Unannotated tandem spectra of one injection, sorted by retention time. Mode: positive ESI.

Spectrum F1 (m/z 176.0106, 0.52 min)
mass=76.9992;height=119
mass=77.9686;height=69
mass=86.0020;height=243
mass=86.9934;height=109
mass=95.0102;height=999
mass=96.0038;height=115
mass=104.0154;height=489
mass=107.9885;height=57
mass=108.0110;height=52
mass=116.0072;height=615
mass=118.9685;height=52
mass=125.0120;height=211
mass=129.0076;height=57
mass=146.0000;height=50

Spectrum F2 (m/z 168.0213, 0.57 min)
mass=90.9815;height=188
mass=90.9969;height=227
mass=91.9858;height=176
mass=100.0032;height=999
mass=100.9945;height=383
mass=101.9988;height=771
mass=109.0068;height=385
mass=110.0150;height=333
mass=111.0043;height=410
mass=117.0240;height=176
mass=120.9795;height=237
mass=131.0070;height=176
mass=138.0187;height=476
mass=153.9941;height=182

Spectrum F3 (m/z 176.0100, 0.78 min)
mass=76.9981;height=368
mass=86.0036;height=219
mass=86.9948;height=77
mass=95.0091;height=999
mass=95.9992;height=114
mass=103.9945;height=52
mass=104.0145;height=254
mass=109.9887;height=52
mass=116.0052;height=469
mass=118.9940;height=51
mass=125.0122;height=94
mass=134.9816;height=83
mass=137.9277;height=55
mass=146.0075;height=49

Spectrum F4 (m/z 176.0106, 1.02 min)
mass=76.9988;height=42
mass=86.0047;height=562
mass=86.9933;height=148
mass=87.9961;height=52
mass=90.9428;height=42
mass=91.0950;height=63
mass=95.0097;height=999
mass=95.1310;height=51
mass=100.9830;height=73
mass=104.0145;height=304
mass=105.0004;height=42
mass=106.9991;height=114
mass=116.0056;height=438
mass=146.0064;height=124

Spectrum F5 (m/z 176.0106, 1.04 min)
mass=77.0000;height=138
mass=77.9846;height=43
mass=86.0046;height=448
mass=86.9934;height=46
mass=95.0097;height=999
mass=96.0091;height=200
mass=97.9987;height=92
mass=104.0165;height=383
mass=108.9983;height=62
mass=116.0060;height=437
mass=119.1249;height=50
mass=124.9437;height=41
mass=125.0096;height=186
mass=137.0027;height=42

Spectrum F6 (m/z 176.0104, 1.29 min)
mass=78.9923;height=50
mass=86.0037;height=302
mass=86.9941;height=257
mass=88.0006;height=63
mass=94.9451;height=68
mass=95.0091;height=999
mass=96.0019;height=72
mass=99.0032;height=54
mass=104.0147;height=430
mass=107.0010;height=98
mass=109.0272;height=54
mass=116.0051;height=575
mass=118.9470;height=57
mass=125.0109;height=64

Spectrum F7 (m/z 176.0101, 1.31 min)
mass=70.0669;height=54
mass=77.0014;height=54
mass=78.9887;height=45
mass=86.0066;height=239
mass=86.9931;height=86
mass=95.0095;height=999
mass=96.0133;height=63
mass=100.9867;height=66
mass=104.0135;height=488
mass=105.0131;height=54
mass=116.0075;height=208
mass=125.0092;height=53
mass=129.0056;height=44
mass=146.0090;height=154

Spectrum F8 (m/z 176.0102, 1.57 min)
mass=72.9449;height=38
mass=77.9877;height=37
mass=86.0046;height=303
mass=86.9939;height=245
mass=95.0097;height=999
mass=96.0029;height=43
mass=104.0152;height=175
mass=107.0019;height=46
mass=108.9987;height=39
mass=116.0057;height=252
mass=118.9784;height=38
mass=125.0123;height=84
mass=137.0035;height=46
mass=146.0090;height=57

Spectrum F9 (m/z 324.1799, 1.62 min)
mass=133.0104;height=73
mass=159.0097;height=103
mass=160.0287;height=83
mass=160.0495;height=85
mass=167.9724;height=86
mass=168.8910;height=78
mass=168.9899;height=224
mass=171.9073;height=99
mass=186.9285;height=177
mass=187.0827;height=121
mass=211.1371;height=92
mass=217.0112;height=56
mass=247.0142;height=92
mass=324.1842;height=999

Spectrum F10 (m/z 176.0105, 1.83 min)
mass=76.9989;height=80
mass=77.9947;height=61
mass=86.0047;height=480
mass=86.9962;height=101
mass=92.0606;height=51
mass=94.9580;height=61
mass=95.0095;height=999
mass=95.9998;height=239
mass=104.0149;height=140
mass=107.0027;height=113
mass=108.9985;height=50
mass=116.0082;height=218
mass=125.0116;height=62
mass=146.0086;height=73

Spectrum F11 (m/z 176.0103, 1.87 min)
mass=77.9854;height=56
mass=86.0046;height=299
mass=86.9946;height=129
mass=87.9960;height=82
mass=95.0094;height=999
mass=97.0000;height=120
mass=102.9517;height=57
mass=104.0140;height=208
mass=106.9995;height=119
mass=116.0069;height=259
mass=117.9961;height=62
mass=125.0099;height=64
mass=137.0039;height=51
mass=146.0074;height=113

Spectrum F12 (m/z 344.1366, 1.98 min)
mass=123.0819;height=137
mass=151.0771;height=297
mass=161.0605;height=149
mass=163.0745;height=192
mass=171.0515;height=178
mass=175.0764;height=117
mass=179.0704;height=999
mass=191.0704;height=193
mass=203.0705;height=404
mass=221.0820;height=553
mass=223.0983;height=120
mass=245.0811;height=325
mass=249.0750;height=135
mass=291.0822;height=117

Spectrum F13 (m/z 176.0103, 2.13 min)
mass=77.9889;height=41
mass=78.9949;height=71
mass=86.0029;height=420
mass=87.0060;height=150
mass=95.0101;height=999
mass=96.0008;height=268
mass=104.0154;height=657
mass=116.0071;height=274
mass=117.0054;height=68
mass=125.0112;height=307
mass=135.8943;height=81
mass=136.9559;height=44
mass=137.0106;height=48
mass=146.0106;height=53

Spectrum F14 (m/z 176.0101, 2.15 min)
mass=77.0024;height=63
mass=86.0032;height=290
mass=86.9946;height=157
mass=95.0094;height=999
mass=98.9856;height=56
mass=104.0156;height=340
mass=107.0010;height=61
mass=108.9910;height=58
mass=109.0195;height=57
mass=115.9660;height=63
mass=116.0056;height=193
mass=117.0053;height=183
mass=125.0076;height=62
mass=146.0064;height=303

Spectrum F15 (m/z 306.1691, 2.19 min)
mass=79.0234;height=108
mass=97.0375;height=68
mass=108.0950;height=93
mass=108.9568;height=65
mass=123.9864;height=74
mass=128.0642;height=81
mass=143.0427;height=80
mass=149.1086;height=66
mass=238.0743;height=78
mass=240.0915;height=72
mass=253.0360;height=72
mass=270.1560;height=85
mass=298.0452;height=140
mass=306.1732;height=999

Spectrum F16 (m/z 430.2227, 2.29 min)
mass=105.0691;height=44
mass=117.0569;height=36
mass=120.0832;height=52
mass=130.0679;height=105
mass=132.0811;height=999
mass=133.0860;height=47
mass=150.0907;height=58
mass=178.0867;height=342
mass=179.0919;height=46
mass=235.1366;height=32
mass=335.1829;height=48
mass=384.2111;height=39
mass=412.1977;height=34
mass=430.2209;height=93

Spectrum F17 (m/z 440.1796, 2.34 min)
mass=227.1086;height=137
mass=245.1181;height=145
mass=263.1284;height=98
mass=275.0927;height=103
mass=291.1060;height=176
mass=293.1060;height=168
mass=300.1127;height=920
mass=301.0761;height=147
mass=309.1188;height=999
mass=319.0872;height=318
mass=337.0959;height=311
mass=338.1024;height=96
mass=355.1017;height=111
mass=440.1816;height=459

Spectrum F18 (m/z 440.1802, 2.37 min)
mass=199.1162;height=160
mass=203.1071;height=92
mass=245.1205;height=108
mass=269.1088;height=129
mass=291.1078;height=153
mass=293.1073;height=117
mass=300.1147;height=689
mass=301.0720;height=139
mass=309.1183;height=999
mass=311.1242;height=92
mass=319.0834;height=437
mass=337.0946;height=491
mass=355.1072;height=109
mass=440.1845;height=251

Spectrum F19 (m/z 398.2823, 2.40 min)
mass=157.0899;height=386
mass=158.0956;height=155
mass=159.1144;height=60
mass=170.0945;height=70
mass=201.1508;height=75
mass=212.1442;height=763
mass=213.1499;height=71
mass=224.1476;height=61
mass=241.1629;height=132
mass=271.1826;height=189
mass=283.1814;height=71
mass=339.2440;height=731
mass=340.2470;height=200
mass=398.2807;height=999

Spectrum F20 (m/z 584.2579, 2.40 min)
mass=70.0655;height=64
mass=86.0622;height=88
mass=123.0769;height=56
mass=126.0897;height=77
mass=180.1069;height=55
mass=197.1169;height=129
mass=266.1765;height=267
mass=267.1807;height=62
mass=282.1740;height=99
mass=284.1826;height=144
mass=303.1213;height=999
mass=304.1212;height=462
mass=305.1382;height=337
mass=306.1670;height=174

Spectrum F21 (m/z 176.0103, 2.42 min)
mass=76.9995;height=105
mass=77.9868;height=56
mass=86.0047;height=445
mass=87.0006;height=80
mass=87.9292;height=51
mass=94.9428;height=57
mass=95.0095;height=999
mass=96.0136;height=66
mass=102.9559;height=101
mass=104.0139;height=434
mass=107.9936;height=67
mass=116.0065;height=702
mass=137.0006;height=93
mass=146.0090;height=140

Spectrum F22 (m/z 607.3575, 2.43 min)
mass=203.1086;height=12
mass=223.9698;height=10
mass=255.2485;height=12
mass=266.1806;height=11
mass=306.1718;height=27
mass=307.1770;height=22
mass=324.1779;height=122
mass=325.1830;height=20
mass=411.9937;height=12
mass=455.7747;height=11
mass=482.2667;height=17
mass=494.2964;height=31
mass=494.3158;height=28
mass=607.3563;height=999

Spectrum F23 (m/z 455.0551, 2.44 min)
mass=84.9560;height=106
mass=152.9911;height=78
mass=165.1274;height=83
mass=213.0475;height=320
mass=231.0517;height=193
mass=239.0215;height=205
mass=257.0342;height=335
mass=258.0353;height=85
mass=275.0453;height=321
mass=291.0581;height=183
mass=299.0343;height=75
mass=300.0287;height=76
mass=317.0382;height=999
mass=335.0468;height=351

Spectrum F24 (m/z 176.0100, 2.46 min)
mass=72.9461;height=28
mass=76.9997;height=103
mass=77.9898;height=30
mass=86.0048;height=197
mass=86.9941;height=49
mass=91.0492;height=37
mass=95.0096;height=999
mass=97.0122;height=36
mass=104.0159;height=319
mass=107.0011;height=58
mass=107.9986;height=35
mass=116.0058;height=205
mass=125.0112;height=147
mass=146.0084;height=101

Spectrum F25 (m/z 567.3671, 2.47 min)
mass=70.0666;height=296
mass=95.0871;height=158
mass=96.0454;height=136
mass=123.0813;height=126
mass=141.0931;height=97
mass=166.0874;height=90
mass=180.1007;height=117
mass=197.1180;height=303
mass=248.1685;height=152
mass=266.1758;height=999
mass=267.1761;height=87
mass=284.1831;height=443
mass=480.3010;height=236
mass=549.3552;height=106

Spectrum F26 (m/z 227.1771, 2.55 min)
mass=81.0333;height=843
mass=82.0368;height=126
mass=95.0766;height=150
mass=97.0640;height=108
mass=107.0871;height=99
mass=133.1020;height=169
mass=137.9420;height=146
mass=150.1297;height=196
mass=151.1132;height=999
mass=152.1158;height=278
mass=152.9745;height=118
mass=168.1398;height=87
mass=192.1326;height=88
mass=211.0323;height=91

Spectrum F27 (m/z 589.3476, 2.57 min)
mass=179.0699;height=19
mass=200.0776;height=9
mass=206.0960;height=8
mass=223.0851;height=9
mass=237.1109;height=14
mass=288.1622;height=16
mass=306.1143;height=18
mass=306.1686;height=331
mass=307.1758;height=64
mass=326.1531;height=11
mass=520.2861;height=9
mass=521.2852;height=9
mass=523.2912;height=8
mass=589.3470;height=999

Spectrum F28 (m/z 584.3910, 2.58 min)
mass=70.0664;height=364
mass=81.0705;height=55
mass=95.0858;height=235
mass=96.0443;height=64
mass=123.0821;height=120
mass=141.0887;height=115
mass=197.1162;height=71
mass=248.1661;height=69
mass=266.1749;height=999
mass=267.1776;height=114
mass=284.1884;height=772
mass=319.0855;height=97
mass=333.1893;height=57
mass=453.7717;height=54

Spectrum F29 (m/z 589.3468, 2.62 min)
mass=108.0787;height=6
mass=175.1132;height=7
mass=189.1317;height=6
mass=222.1664;height=6
mass=231.1373;height=9
mass=245.1154;height=10
mass=263.1352;height=7
mass=266.1761;height=9
mass=285.1693;height=6
mass=304.1645;height=6
mass=306.1692;height=245
mass=307.1646;height=37
mass=341.1280;height=7
mass=589.3483;height=999

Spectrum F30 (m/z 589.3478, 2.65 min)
mass=206.0910;height=7
mass=227.1154;height=7
mass=237.1071;height=7
mass=263.1243;height=8
mass=275.1614;height=7
mass=286.0827;height=7
mass=288.1522;height=12
mass=306.1682;height=207
mass=307.1768;height=41
mass=360.0793;height=6
mass=465.2809;height=6
mass=520.2900;height=13
mass=541.2580;height=6
mass=589.3472;height=999

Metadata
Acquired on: Maxis II HD Bruker q-TOF
Run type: standard
Title: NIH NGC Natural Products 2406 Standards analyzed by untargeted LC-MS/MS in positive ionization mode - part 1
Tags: Natural Products, NIH, Standards, Spectral libraries, Pure compounds
